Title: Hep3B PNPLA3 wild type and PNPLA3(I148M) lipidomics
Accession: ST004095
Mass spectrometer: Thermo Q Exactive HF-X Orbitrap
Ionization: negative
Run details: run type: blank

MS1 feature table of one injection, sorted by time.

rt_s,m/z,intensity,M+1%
936,404.930,1.5e4,-
937,796.592,2.2e4,-
937,226.985,1.7e4,-
937,658.478,1.6e4,-
937,365.884,1.5e4,-
937,685.589,1.4e4,-
937,227.967,1.1e4,-
938,525.490,2.5e4,-
938,231.925,2.0e4,-
938,462.323,1.5e4,-
939,294.180,2.1e4,-
940,402.985,2.2e4,-
940,761.604,2.2e4,-
940,717.612,1.8e4,-
940,210.884,1.4e4,-
940,313.238,2.3e4,-
940,274.088,2.2e4,-
940,233.936,1.5e4,-
941,229.090,1.9e4,-
941,549.451,1.4e4,-
942,858.575,3.7e4,-
942,540.906,2.6e4,-
942,302.829,2.4e4,-
942,230.904,2.2e4,-
942,595.568,1.7e4,-
943,813.554,3.3e4,-
943,862.595,2.9e4,-
943,757.647,2.8e4,-
943,598.517,1.9e4,-
943,566.560,1.7e4,-
943,500.439,1.6e4,-
944,727.601,3.1e4,-
944,760.585,2.8e4,-
944,685.506,2.4e4,-
945,430.069,2.3e4,-
946,217.112,2.9e4,-
947,215.005,2.2e4,-
947,468.897,2.0e4,-
948,210.916,2.3e4,-
948,779.641,1.7e4,-
948,336.942,1.6e4,-
948,272.020,1.6e4,-
948,215.129,2.8e4,-
948,481.333,2.6e4,-
948,364.880,2.0e4,-
949,233.990,2.5e4,-
949,226.985,2.2e4,-
949,426.404,2.2e4,-
949,1000.831,1.9e4,-
949,221.154,1.8e4,-
949,326.974,1.3e4,-
950,1098.819,2.3e4,-
950,228.899,2.2e4,-
950,271.228,1.8e4,-
950,525.470,1.6e4,-
951,521.494,2.5e4,-
951,233.155,2.1e4,-
951,294.179,2.0e4,-
951,658.478,1.9e4,-
951,435.894,1.8e4,-
951,328.980,1.7e4,-
951,297.162,1.6e4,-
952,566.560,1.9e4,-
952,233.936,1.2e4,-
953,329.233,3.0e4,-
953,552.545,2.1e4,-
953,696.508,1.8e4,-
953,311.223,1.6e4,-
954,530.310,2.5e4,-
954,295.952,2.0e4,-
954,273.981,1.9e4,-
954,207.931,1.9e4,-
954,247.983,1.4e4,-
954,243.124,1.3e4,-
955,692.856,2.9e4,-
955,356.924,2.1e4,-
955,576.864,1.7e4,-
955,462.323,1.2e4,-
956,1075.884,2.2e4,-
956,773.642,2.1e4,-
956,550.864,1.9e4,-
956,277.144,1.5e4,-
956,230.910,1.2e4,-
957,229.108,2.2e4,-
957,242.921,2.2e4,-
957,230.904,2.1e4,-
958,722.589,2.7e4,-
958,260.036,2.3e4,-
958,469.427,1.8e4,-
959,862.595,2.0e4,-
959,512.477,1.6e4,-
959,257.176,1.6e4,-
959,317.965,1.5e4,-
959,760.586,2.5e4,-
959,675.441,2.0e4,-
959,796.592,2.0e4,-
960,230.986,1.8e4,-
960,297.162,1.7e4,-
960,686.509,1.7e4,-
960,299.980,1.6e4,-
960,204.970,1.3e4,-
961,716.618,3.1e4,-
961,826.638,2.5e4,-
961,262.912,2.2e4,-
961,468.897,2.2e4,-
961,845.536,2.0e4,-
961,227.967,1.9e4,-
961,771.579,1.5e4,-
962,216.981,2.2e4,-
962,371.901,1.7e4,-
962,221.155,1.7e4,-
962,204.041,1.7e4,-
962,258.917,1.5e4,-
963,713.539,2.3e4,-
963,272.861,1.9e4,-
963,302.833,1.8e4,-
963,368.890,1.8e4,-
963,209.926,1.2e4,-
964,816.607,2.7e4,-
964,236.105,2.6e4,-
964,800.613,2.1e4,-
964,215.005,2.0e4,-
964,462.881,1.1e4,-
965,829.600,2.7e4,-
965,239.903,2.4e4,-
965,285.207,2.2e4,-
965,640.912,1.8e4,-
965,383.353,1.8e4,-
966,396.891,2.7e4,-
966,508.876,2.1e4,-
966,302.830,2.1e4,-
966,243.124,1.7e4,-
966,604.872,1.6e4,-
966,273.034,1.4e4,-
967,598.517,1.9e4,-
967,231.925,1.8e4,-
967,688.958,1.7e4,-
967,215.138,1.3e4,-
968,608.894,2.6e4,-
968,312.888,2.2e4,-
968,435.894,2.2e4,-
968,262.912,2.2e4,-
968,248.886,1.9e4,-
969,230.986,3.8e4,-
969,226.985,2.7e4,-
969,306.919,2.2e4,-
969,549.451,1.4e4,-
970,717.611,2.8e4,-
970,271.228,2.2e4,-
970,728.603,1.6e4,-
970,513.452,1.4e4,-
971,754.579,2.4e4,-
973,228.963,2.7e4,-
973,507.478,2.3e4,-
973,297.243,1.8e4,-
974,359.071,3.0e4,-
974,862.594,2.4e4,-
974,404.929,2.0e4,-
975,430.069,3.0e4,-
975,340.203,2.5e4,-
975,300.920,2.3e4,-
975,367.960,1.8e4,-
975,272.861,1.8e4,-
976,525.490,3.0e4,-
976,595.567,2.5e4,-
976,512.477,2.3e4,-
976,681.616,1.8e4,-
977,472.918,2.0e4,-
977,243.947,2.7e4,-
977,773.642,2.1e4,-
977,201.940,1.8e4,-
978,462.323,1.5e4,-
979,243.160,3.0e4,-
979,233.154,2.4e4,-
979,493.463,2.1e4,-
979,239.129,2.0e4,-
979,728.604,1.6e4,-
981,857.572,3.5e4,-
981,1075.885,2.6e4,-
981,1008.902,2.3e4,-
981,599.528,2.2e4,-
981,286.027,1.9e4,-
981,540.508,1.8e4,-
981,724.875,1.7e4,-
981,469.426,1.5e4,-
981,326.974,1.4e4,-
982,841.628,3.1e4,-
982,317.965,2.7e4,-
982,716.617,2.5e4,-
982,530.867,1.8e4,-
982,407.169,1.7e4,-
983,290.866,2.3e4,-
983,797.646,2.3e4,-
984,525.470,2.8e4,-
984,607.604,2.5e4,-
984,233.990,2.2e4,-
984,488.893,1.7e4,-
984,774.640,1.7e4,-
984,242.921,1.6e4,-
985,277.145,2.8e4,-
